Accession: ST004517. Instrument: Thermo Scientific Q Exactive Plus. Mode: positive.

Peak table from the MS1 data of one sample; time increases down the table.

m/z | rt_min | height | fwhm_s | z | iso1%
433.3320 | 11.76 | 4.2e5 | 2 | - | -
562.3376 | 11.76 | 3.9e5 | 2 | - | -
860.3916 | 11.78 | 2.7e6 | 3 | - | -
92.2852 | 11.78 | 1.3e6 | 2 | - | -
742.2918 | 11.78 | 5.9e5 | 3 | - | -
606.3641 | 11.78 | 5.3e5 | 4 | - | -
90.5052 | 11.78 | 5.0e5 | 5 | - | -
450.3194 | 11.78 | 4.6e5 | 3 | - | -
904.4176 | 11.79 | 1.5e6 | 3 | 1 | 45
595.3500 | 11.79 | 5.5e5 | 11 | - | -
786.3189 | 11.79 | 4.7e5 | 4 | - | -
650.3888 | 11.79 | 4.2e5 | 6 | - | -
948.4447 | 11.80 | 9.5e5 | 2 | 1 | 57
679.4098 | 11.80 | 4.4e5 | 4 | 2 | 52
387.2539 | 11.82 | 1.0e6 | 3 | 1 | 28
429.2618 | 11.82 | 8.6e5 | 6 | 1 | 29
992.4712 | 11.82 | 7.4e5 | 3 | - | -
369.2434 | 11.82 | 5.3e5 | 3 | - | -
549.2790 | 11.83 | 2.7e6 | 5 | 2 | 53
422.2910 | 11.83 | 1.6e6 | 5 | 1 | 26
461.2267 | 11.83 | 1.1e6 | 2 | - | -
373.2749 | 11.83 | 1.1e6 | 3 | - | -
510.2393 | 11.83 | 5.8e5 | 5 | - | -
1036.4980 | 11.83 | 5.0e5 | 3 | - | -
571.2925 | 11.84 | 3.3e6 | 4 | 2 | 53
540.7658 | 11.84 | 7.6e5 | 4 | 2 | 55
554.2657 | 11.84 | 7.2e5 | 4 | 2 | 41
562.7793 | 11.84 | 7.1e5 | 5 | 2 | 71
532.2524 | 11.84 | 5.8e5 | 5 | 2 | 69
593.3056 | 11.86 | 2.9e6 | 3 | 2 | 57
615.3186 | 11.86 | 2.5e6 | 4 | 2 | 67
637.3319 | 11.86 | 2.1e6 | 3 | 2 | 63
412.2915 | 11.86 | 1.5e6 | 6 | 1 | 19
527.2658 | 11.86 | 1.4e6 | 5 | 2 | 56
505.2529 | 11.86 | 1.2e6 | 3 | 2 | 53
405.2646 | 11.86 | 1.2e6 | 3 | - | -
606.8055 | 11.86 | 8.5e5 | 4 | - | -
584.7927 | 11.86 | 8.1e5 | 4 | 2 | 51
576.2788 | 11.86 | 6.0e5 | 3 | 2 | 49
628.8189 | 11.86 | 5.7e5 | 5 | 2 | 82
598.2918 | 11.86 | 5.2e5 | 3 | 2 | 71
395.2649 | 11.86 | 4.9e5 | 6 | - | -
518.7527 | 11.86 | 4.9e5 | 5 | 2 | 39
659.3447 | 11.87 | 1.8e6 | 3 | 2 | 64
681.3577 | 11.87 | 1.4e6 | 4 | 2 | 71
703.3706 | 11.87 | 1.3e6 | 4 | 2 | 67
415.3217 | 11.87 | 6.1e5 | 3 | - | -
620.3054 | 11.87 | 4.5e5 | 4 | 2 | 78
650.8318 | 11.87 | 4.1e5 | 3 | - | -
725.3836 | 11.88 | 1.0e6 | 3 | 2 | 66
420.2290 | 11.88 | 8.6e5 | 4 | - | -
769.4093 | 11.88 | 7.7e5 | 4 | 2 | 81
747.3969 | 11.88 | 7.6e5 | 4 | 2 | 88
791.4233 | 11.88 | 6.9e5 | 5 | 2 | 76
813.4345 | 11.88 | 6.0e5 | 3 | 2 | 83
578.2822 | 11.88 | 4.6e5 | 6 | 2 | 62
600.2948 | 11.88 | 4.1e5 | 6 | - | -
406.3536 | 11.90 | 1.0e6 | 5 | 1 | 22
835.4487 | 11.90 | 4.8e5 | 3 | 2 | 77
483.3535 | 11.91 | 7.3e5 | 7 | 1 | 32
518.9513 | 11.91 | 5.8e5 | 2 | - | -
695.0568 | 11.91 | 5.1e5 | 4 | 3 | 139
680.1441 | 11.91 | 5.0e5 | 4 | - | -
658.1297 | 11.91 | 4.7e5 | 3 | - | -
709.7320 | 11.91 | 4.6e5 | 5 | - | -
739.0823 | 11.91 | 4.3e5 | 3 | - | -
110.5220 | 11.91 | 4.2e5 | 7 | - | -
651.6985 | 11.91 | 3.9e5 | 4 | - | -
592.3274 | 11.92 | 8.0e5 | 6 | 3 | 76
607.0042 | 11.92 | 7.6e5 | 5 | - | -
621.6797 | 11.92 | 7.2e5 | 6 | 3 | 97
651.0310 | 11.92 | 7.0e5 | 8 | - | -
603.0978 | 11.92 | 6.9e5 | 4 | - | -
577.6529 | 11.92 | 6.8e5 | 4 | 3 | 86
636.3536 | 11.92 | 6.8e5 | 6 | - | -
501.3834 | 11.92 | 6.3e5 | 9 | - | -
562.9778 | 11.92 | 6.3e5 | 3 | 3 | 98
548.3008 | 11.92 | 6.0e5 | 5 | 3 | 92
533.6270 | 11.92 | 5.9e5 | 3 | - | -
603.3496 | 11.92 | 5.6e5 | 3 | - | -
665.7054 | 11.92 | 5.5e5 | 5 | 3 | 110
636.1180 | 11.92 | 5.3e5 | 3 | - | -
613.8523 | 11.92 | 4.8e5 | 3 | 2 | 75
624.8605 | 11.92 | 4.6e5 | 3 | - | -
646.8737 | 11.92 | 4.4e5 | 3 | 2 | 122
724.7418 | 11.92 | 3.9e5 | 5 | 3 | 89
607.6721 | 11.92 | 3.9e5 | 4 | - | -
250.1785 | 11.94 | 8.9e5 | 6 | - | -
614.1044 | 11.94 | 6.1e5 | 3 | - | -
625.1104 | 11.94 | 5.4e5 | 4 | - | -
305.1866 | 11.95 | 9.9e5 | 5 | - | -
611.6636 | 11.95 | 5.3e5 | 3 | - | -
500.3800 | 11.96 | 2.4e6 | 9 | - | -
670.7000 | 11.96 | 6.9e5 | 4 | - | -
343.2960 | 11.98 | 1.5e6 | 4 | - | -
110.5219 | 11.98 | 1.4e6 | 8 | - | -
514.3592 | 11.98 | 7.4e5 | 9 | - | -
617.5996 | 11.98 | 7.2e5 | 3 | - | -
691.4020 | 11.98 | 6.9e5 | 9 | - | -
641.3501 | 11.98 | 6.5e5 | 4 | - | -
688.8483 | 11.98 | 5.4e5 | 5 | - | -
97.4244 | 11.99 | 1.3e6 | 5 | - | -
198.2217 | 11.99 | 8.0e5 | 4 | - | -
706.4115 | 11.99 | 6.7e5 | 5 | - | -
102.0914 | 11.99 | 5.7e5 | 6 | - | -
738.4299 | 11.99 | 5.2e5 | 5 | - | -
391.2848 | 12.00 | 3.4e6 | 5 | 1 | 23
355.2635 | 12.00 | 1.6e6 | 2 | - | -
340.2827 | 12.03 | 2.2e6 | 2 | - | -
99.0137 | 12.03 | 6.0e5 | 7 | - | -
338.2176 | 12.04 | 1.2e6 | 4 | - | -
426.3066 | 12.05 | 1.7e6 | 5 | 1 | 18
409.2803 | 12.05 | 5.8e5 | 3 | - | -
316.2851 | 12.05 | 4.0e5 | 5 | - | -
450.3796 | 12.07 | 1.9e6 | 2 | - | -
99.0136 | 12.07 | 8.4e5 | 2 | - | -
457.3250 | 12.07 | 4.6e5 | 3 | - | -
135.0806 | 12.08 | 1.7e6 | 5 | - | -
107.0857 | 12.08 | 5.5e5 | 6 | - | -
479.3384 | 12.08 | 4.3e5 | 4 | - | -
403.3213 | 12.09 | 3.6e6 | 3 | 1 | 27
456.3690 | 12.09 | 3.1e6 | 3 | 1 | 30
385.3107 | 12.09 | 2.1e6 | 3 | 1 | 30
498.3642 | 12.09 | 8.0e5 | 7 | 1 | 24
421.3318 | 12.09 | 6.8e5 | 3 | - | -
523.3642 | 12.09 | 3.8e5 | 4 | - | -
443.2433 | 12.10 | 1.9e6 | 2 | 1 | 27
225.1965 | 12.10 | 4.4e5 | 3 | - | -
302.2153 | 12.12 | 1.1e6 | 2 | - | -
494.4055 | 12.12 | 1.0e6 | 2 | - | -
254.2482 | 12.13 | 6.6e5 | 2 | - | -
344.3165 | 12.13 | 4.1e5 | 2 | - | -
225.1491 | 12.14 | 4.4e5 | 3 | - | -
481.2991 | 12.16 | 4.3e5 | 2 | - | -
110.5219 | 12.17 | 1.3e6 | 7 | - | -
300.2904 | 12.17 | 1.3e6 | 3 | - | -
332.3166 | 12.18 | 2.7e6 | 3 | 1 | 19
431.3164 | 12.18 | 8.1e5 | 3 | - | -
478.1715 | 12.20 | 1.4e6 | 2 | - | -
99.0138 | 12.20 | 1.0e6 | 10 | - | -
461.1448 | 12.21 | 1.4e6 | 3 | - | -
453.3579 | 12.21 | 1.0e6 | 2 | - | -
736.0178 | 12.21 | 5.1e5 | 3 | - | -
674.3831 | 12.21 | 4.9e5 | 5 | - | -
700.5973 | 12.21 | 4.9e5 | 5 | - | -
435.3475 | 12.21 | 4.1e5 | 9 | - | -
424.3063 | 12.22 | 3.5e6 | 3 | 1 | 32
871.5023 | 12.22 | 2.9e6 | 2 | 1 | 62
92.7331 | 12.22 | 2.7e6 | 2 | - | -
504.2411 | 12.22 | 1.7e6 | 5 | 1 | 33
389.2689 | 12.22 | 1.2e6 | 3 | - | -
805.4512 | 12.22 | 9.6e5 | 6 | - | -
431.2771 | 12.22 | 8.1e5 | 4 | - | -
794.4439 | 12.22 | 7.2e5 | 5 | - | -
783.4377 | 12.22 | 7.2e5 | 3 | - | -
337.2529 | 12.22 | 7.1e5 | 2 | - | -
91.0543 | 12.22 | 6.7e5 | 4 | - | -
772.4296 | 12.22 | 6.4e5 | 4 | - | -
105.0698 | 12.22 | 6.4e5 | 3 | - | -
718.4085 | 12.22 | 6.4e5 | 3 | - | -
718.2100 | 12.22 | 5.4e5 | 2 | - | -
734.4213 | 12.22 | 4.9e5 | 5 | - | -
816.4558 | 12.22 | 4.5e5 | 4 | - | -
712.4010 | 12.22 | 4.2e5 | 5 | - | -
463.2145 | 12.24 | 1.7e6 | 5 | 1 | 39
436.2549 | 12.24 | 1.5e6 | 3 | - | -
246.1219 | 12.24 | 1.1e6 | 4 | 2 | 27
761.1733 | 12.24 | 8.7e5 | 5 | - | -
772.1814 | 12.24 | 6.6e5 | 3 | - | -
750.1664 | 12.24 | 6.3e5 | 2 | 2 | 73
738.9099 | 12.24 | 6.1e5 | 5 | 2 | 113
783.1856 | 12.24 | 5.3e5 | 3 | - | -
200.2375 | 12.25 | 1.8e6 | 6 | 1 | 13
695.1328 | 12.25 | 1.1e6 | 4 | - | -
717.1471 | 12.25 | 1.0e6 | 4 | - | -
728.4043 | 12.25 | 9.5e5 | 5 | - | -
728.1543 | 12.25 | 8.2e5 | 3 | - | -
716.8965 | 12.25 | 7.9e5 | 2 | 2 | 70
706.1405 | 12.25 | 6.9e5 | 5 | - | -
256.2639 | 12.26 | 1.7e6 | 3 | - | -
673.1206 | 12.26 | 7.6e5 | 3 | - | -
695.3851 | 12.26 | 7.1e5 | 3 | - | -
683.8751 | 12.26 | 6.7e5 | 4 | 2 | 88
673.3716 | 12.26 | 5.1e5 | 4 | - | -
731.6464 | 12.26 | 4.0e5 | 5 | - | -
662.1139 | 12.27 | 8.7e5 | 3 | - | -
832.7816 | 12.27 | 7.3e5 | 2 | - | -
847.1222 | 12.27 | 5.2e5 | 5 | 3 | 98
651.1077 | 12.27 | 5.2e5 | 3 | - | -
639.8501 | 12.27 | 4.3e5 | 4 | - | -
803.0956 | 12.29 | 6.5e5 | 3 | 3 | 117
788.4198 | 12.29 | 6.2e5 | 4 | 3 | 149
818.1064 | 12.29 | 5.8e5 | 3 | - | -
424.2909 | 12.29 | 4.4e5 | 5 | - | -
833.1156 | 12.29 | 4.1e5 | 3 | - | -
409.1627 | 12.30 | 1.2e6 | 3 | - | -
744.3940 | 12.30 | 1.1e6 | 2 | - | -
759.0696 | 12.30 | 1.1e6 | 3 | 3 | 115
773.7453 | 12.30 | 1.0e6 | 3 | 3 | 91
745.0636 | 12.30 | 8.2e5 | 2 | - | -
105.0699 | 12.30 | 6.7e5 | 4 | - | -
121.0648 | 12.30 | 4.3e5 | 3 | - | -
607.0814 | 12.30 | 4.2e5 | 3 | - | -
715.0440 | 12.31 | 1.3e6 | 3 | 3 | 125
332.3165 | 12.31 | 1.3e6 | 3 | - | -
700.3677 | 12.31 | 1.3e6 | 3 | 3 | 99
488.2461 | 12.31 | 1.2e6 | 3 | - | -
302.2695 | 12.31 | 1.1e6 | 2 | - | -
172.1699 | 12.31 | 1.1e6 | 3 | - | -
729.7191 | 12.31 | 1.1e6 | 3 | 3 | 109
529.2729 | 12.31 | 9.4e5 | 2 | - | -
258.2797 | 12.31 | 7.0e5 | 6 | - | -
247.1298 | 12.31 | 5.0e5 | 2 | - | -
764.0642 | 12.31 | 4.8e5 | 3 | - | -
646.4747 | 12.31 | 4.3e5 | 4 | - | -
401.3423 | 12.31 | 4.1e5 | 3 | - | -
375.2901 | 12.33 | 3.5e6 | 3 | - | -
617.3317 | 12.33 | 1.7e6 | 3 | 1 | 40
244.2640 | 12.33 | 1.6e6 | 4 | 1 | 17
649.2689 | 12.33 | 1.5e6 | 3 | - | -
399.3264 | 12.33 | 1.4e6 | 3 | - | -
685.6933 | 12.33 | 1.3e6 | 5 | 3 | 105
671.0179 | 12.33 | 1.2e6 | 3 | 3 | 83
541.3951 | 12.33 | 1.1e6 | 7 | 1 | 36
339.2689 | 12.33 | 1.0e6 | 3 | - | -
953.4827 | 12.33 | 5.1e5 | 3 | - | -
734.7133 | 12.33 | 5.0e5 | 6 | - | -
719.7038 | 12.33 | 4.8e5 | 4 | 3 | 110
749.0537 | 12.33 | 4.4e5 | 5 | - | -
381.3158 | 12.33 | 4.3e5 | 5 | - | -
975.9981 | 12.33 | 3.9e5 | 2 | - | -
558.4219 | 12.34 | 3.1e6 | 7 | 1 | 31
656.3425 | 12.34 | 1.2e6 | 5 | 3 | 94
909.4575 | 12.34 | 9.4e5 | 3 | 2 | 79
641.6669 | 12.34 | 9.0e5 | 3 | 3 | 85
298.1788 | 12.34 | 8.8e5 | 4 | - | -
931.4707 | 12.34 | 7.9e5 | 3 | 2 | 81
399.1080 | 12.34 | 7.7e5 | 2 | - | -
193.0499 | 12.34 | 7.5e5 | 5 | - | -
705.0282 | 12.34 | 5.6e5 | 3 | 3 | 100
675.6777 | 12.34 | 5.3e5 | 3 | 3 | 114
464.3328 | 12.34 | 4.1e5 | 5 | - | -
508.3588 | 12.34 | 4.0e5 | 4 | - | -
470.3330 | 12.35 | 2.6e6 | 7 | 1 | 25
316.2852 | 12.35 | 1.8e6 | 4 | - | -
843.4176 | 12.35 | 1.4e6 | 4 | 2 | 91
865.4311 | 12.35 | 1.1e6 | 3 | 2 | 93
887.4439 | 12.35 | 9.4e5 | 4 | 2 | 94
453.3065 | 12.35 | 7.4e5 | 6 | - | -
534.3464 | 12.35 | 6.8e5 | 4 | - | -
597.6409 | 12.35 | 6.1e5 | 2 | 3 | 89
572.4011 | 12.35 | 5.8e5 | 8 | - | -
627.3267 | 12.35 | 5.3e5 | 5 | - | -
646.6618 | 12.35 | 5.2e5 | 4 | - | -
481.2989 | 12.35 | 4.8e5 | 6 | - | -
345.6517 | 12.35 | 4.7e5 | 5 | 2 | 49
661.0024 | 12.35 | 4.2e5 | 3 | - | -
383.3315 | 12.35 | 4.2e5 | 6 | - | -
799.3917 | 12.37 | 2.4e6 | 3 | 2 | 80
777.3784 | 12.37 | 2.0e6 | 4 | 2 | 93
821.4048 | 12.37 | 1.5e6 | 4 | 2 | 101
582.9654 | 12.37 | 6.3e5 | 3 | - | -
872.4209 | 12.37 | 4.8e5 | 2 | - | -
120.0809 | 12.37 | 4.7e5 | 5 | - | -
553.6143 | 12.37 | 4.7e5 | 4 | - | -
790.8774 | 12.37 | 4.6e5 | 4 | - | -
768.8649 | 12.37 | 4.5e5 | 3 | - | -
651.2848 | 12.38 | 3.6e6 | 4 | 1 | 44
733.3519 | 12.38 | 3.0e6 | 3 | 2 | 56
346.6596 | 12.38 | 3.0e6 | 3 | 2 | 39
299.1866 | 12.38 | 2.7e6 | 3 | - | -
180.1020 | 12.38 | 2.6e6 | 3 | - | -
619.3474 | 12.38 | 2.5e6 | 4 | 1 | 36
755.3654 | 12.38 | 2.2e6 | 3 | 2 | 77
326.1460 | 12.38 | 1.8e6 | 3 | 2 | 46
335.1514 | 12.38 | 8.1e5 | 3 | - | -
214.2532 | 12.38 | 7.6e5 | 7 | - | -
305.1860 | 12.38 | 7.5e5 | 3 | - | -
806.3815 | 12.38 | 7.0e5 | 3 | - | -
850.4068 | 12.38 | 6.6e5 | 3 | 2 | 80
724.8382 | 12.38 | 5.6e5 | 2 | - | -
828.3938 | 12.38 | 5.4e5 | 3 | 2 | 100
716.3258 | 12.38 | 5.4e5 | 2 | - | -
97.4243 | 12.38 | 4.6e5 | 4 | - | -
689.3258 | 12.39 | 3.0e6 | 3 | 2 | 81
612.1717 | 12.39 | 2.9e6 | 3 | 1 | 37
667.3129 | 12.39 | 2.9e6 | 4 | 2 | 69
711.3389 | 12.39 | 2.7e6 | 4 | 2 | 70
577.1342 | 12.39 | 1.3e6 | 3 | - | -
593.3340 | 12.39 | 1.2e6 | 4 | 1 | 43
762.3545 | 12.39 | 9.2e5 | 3 | 2 | 68
740.3414 | 12.39 | 7.0e5 | 4 | 2 | 71
784.3674 | 12.39 | 6.9e5 | 3 | 2 | 104
702.8253 | 12.39 | 5.8e5 | 4 | 2 | 48
650.2881 | 12.39 | 5.4e5 | 2 | 2 | 70
672.2991 | 12.39 | 5.1e5 | 3 | - | -
658.7995 | 12.39 | 5.1e5 | 4 | - | -
177.0548 | 12.39 | 4.8e5 | 3 | - | -
645.2995 | 12.41 | 2.5e6 | 4 | 2 | 64
623.2868 | 12.41 | 1.6e6 | 4 | 2 | 63
251.1282 | 12.41 | 1.3e6 | 2 | - | -
470.3845 | 12.41 | 1.1e6 | 6 | 1 | 32
718.3280 | 12.41 | 7.9e5 | 5 | 2 | 61
696.3153 | 12.41 | 7.7e5 | 3 | 2 | 71
149.0236 | 12.41 | 7.6e5 | 11 | - | -
382.2441 | 12.41 | 5.9e5 | 5 | - | -
286.2746 | 12.41 | 5.1e5 | 2 | - | -
636.7863 | 12.41 | 4.8e5 | 3 | - | -
498.3278 | 12.41 | 3.9e5 | 5 | - | -
417.3368 | 12.42 | 1.4e6 | 5 | 1 | 31
1052.4342 | 12.42 | 9.0e5 | 3 | - | -
601.2736 | 12.42 | 8.8e5 | 4 | 2 | 89
674.3022 | 12.42 | 6.7e5 | 3 | 2 | 82
1096.4606 | 12.42 | 6.7e5 | 3 | - | -
652.7907 | 12.42 | 4.6e5 | 4 | - | -
1140.4866 | 12.42 | 4.5e5 | 3 | - | -
639.1716 | 12.43 | 1.6e6 | 3 | - | -
656.1983 | 12.43 | 1.4e6 | 3 | 1 | 41
264.1325 | 12.43 | 1.4e6 | 2 | - | -
832.3029 | 12.43 | 1.3e6 | 3 | 1 | 43
920.3556 | 12.43 | 1.3e6 | 3 | 1 | 45
788.2767 | 12.43 | 1.2e6 | 3 | 1 | 32
876.3292 | 12.43 | 1.2e6 | 3 | 1 | 48
346.3322 | 12.43 | 9.8e5 | 2 | - | -
964.3815 | 12.43 | 9.5e5 | 3 | 1 | 60
1008.4083 | 12.43 | 8.8e5 | 4 | 1 | 57
557.2475 | 12.43 | 8.5e5 | 2 | 2 | 45
621.1608 | 12.43 | 8.2e5 | 3 | - | -
744.2507 | 12.43 | 8.2e5 | 3 | 1 | 42
579.2603 | 12.43 | 7.5e5 | 3 | - | -
258.2798 | 12.43 | 6.4e5 | 5 | - | -
535.2340 | 12.43 | 5.8e5 | 3 | 2 | 47
749.2065 | 12.43 | 5.7e5 | 3 | - | -
390.3582 | 12.43 | 5.6e5 | 2 | - | -
630.2766 | 12.43 | 5.2e5 | 3 | - | -
410.2391 | 12.43 | 5.2e5 | 4 | - | -
608.2628 | 12.43 | 4.5e5 | 3 | - | -
272.2953 | 12.46 | 9.2e5 | 3 | - | -
110.5219 | 12.47 | 1.9e6 | 15 | - | -
453.3581 | 12.47 | 6.5e5 | 2 | - | -
341.2594 | 12.48 | 9.0e5 | 3 | - | -
119.0858 | 12.48 | 9.0e5 | 2 | - | -
199.1695 | 12.48 | 5.3e5 | 4 | - | -
135.0805 | 12.48 | 5.1e5 | 3 | - | -
235.0694 | 12.48 | 4.6e5 | 2 | - | -
343.2638 | 12.48 | 4.5e5 | 3 | - | -
281.1388 | 12.48 | 3.9e5 | 3 | - | -
437.1940 | 12.50 | 2.7e6 | 3 | 1 | 24
484.3485 | 12.50 | 2.2e6 | 5 | 1 | 27
460.2700 | 12.50 | 6.3e5 | 3 | - | -
467.3220 | 12.50 | 5.7e5 | 5 | 1 | 17
556.4062 | 12.51 | 8.7e5 | 7 | 1 | 28
330.2467 | 12.51 | 4.2e5 | 4 | - | -
396.2599 | 12.52 | 1.8e6 | 4 | 1 | 17
486.2306 | 12.52 | 6.4e5 | 5 | - | -
288.2902 | 12.54 | 3.3e6 | 8 | 1 | 17
237.2330 | 12.54 | 5.5e5 | 6 | - | -
286.3110 | 12.55 | 3.0e6 | 4 | 1 | 20
327.0087 | 12.55 | 2.5e6 | 5 | 1 | 10
256.2641 | 12.55 | 1.4e6 | 4 | 1 | 18
331.0027 | 12.55 | 6.6e5 | 5 | - | -
431.3163 | 12.56 | 6.9e5 | 4 | - | -
484.3640 | 12.56 | 6.3e5 | 3 | - | -
255.1959 | 12.58 | 8.7e5 | 3 | - | -
390.3583 | 12.58 | 6.7e5 | 4 | - | -
468.3171 | 12.58 | 5.1e5 | 5 | 1 | 29
375.2902 | 12.59 | 9.7e5 | 4 | - | -
371.3273 | 12.59 | 8.0e5 | 3 | - | -
258.2797 | 12.59 | 5.9e5 | 4 | - | -
559.3932 | 12.59 | 4.3e5 | 5 | 2 | 59
110.5219 | 12.60 | 2.2e6 | 8 | - | -
515.3666 | 12.60 | 6.6e5 | 5 | 2 | 47
537.3799 | 12.60 | 5.4e5 | 4 | 2 | 45
417.3369 | 12.61 | 2.7e6 | 3 | 1 | 25
255.1272 | 12.61 | 2.3e6 | 3 | - | -
408.3114 | 12.61 | 1.9e6 | 3 | - | -
376.2600 | 12.61 | 1.9e6 | 4 | 1 | 24
355.2637 | 12.61 | 1.8e6 | 3 | - | -
486.2306 | 12.61 | 1.5e6 | 3 | 1 | 32
452.3740 | 12.61 | 1.0e6 | 2 | - | -
399.3263 | 12.61 | 8.9e5 | 3 | - | -
265.1325 | 12.61 | 8.7e5 | 3 | 2 | 30
234.6139 | 12.61 | 7.0e5 | 3 | - | -
493.3537 | 12.61 | 6.4e5 | 5 | 2 | 42
527.2571 | 12.61 | 6.1e5 | 3 | - | -
449.3274 | 12.61 | 6.1e5 | 6 | 2 | 44
471.3408 | 12.61 | 6.0e5 | 5 | 2 | 57
243.6192 | 12.61 | 5.9e5 | 2 | - | -
427.3147 | 12.61 | 4.7e5 | 4 | 2 | 58
381.3160 | 12.61 | 4.3e5 | 3 | - | -
823.0837 | 12.61 | 3.8e5 | 2 | 3 | 95
360.3113 | 12.63 | 2.7e6 | 2 | 1 | 23
329.2150 | 12.63 | 1.0e6 | 5 | - | -
316.2853 | 12.63 | 6.3e5 | 3 | - | -
704.5156 | 12.63 | 4.0e5 | 4 | 1 | 49
376.3062 | 12.65 | 2.3e6 | 3 | 1 | 21
387.1934 | 12.65 | 1.5e6 | 2 | - | -
100.5101 | 12.65 | 1.2e6 | 63 | - | -
299.2698 | 12.65 | 7.4e5 | 2 | - | -
749.7074 | 12.65 | 4.6e5 | 4 | 3 | 115
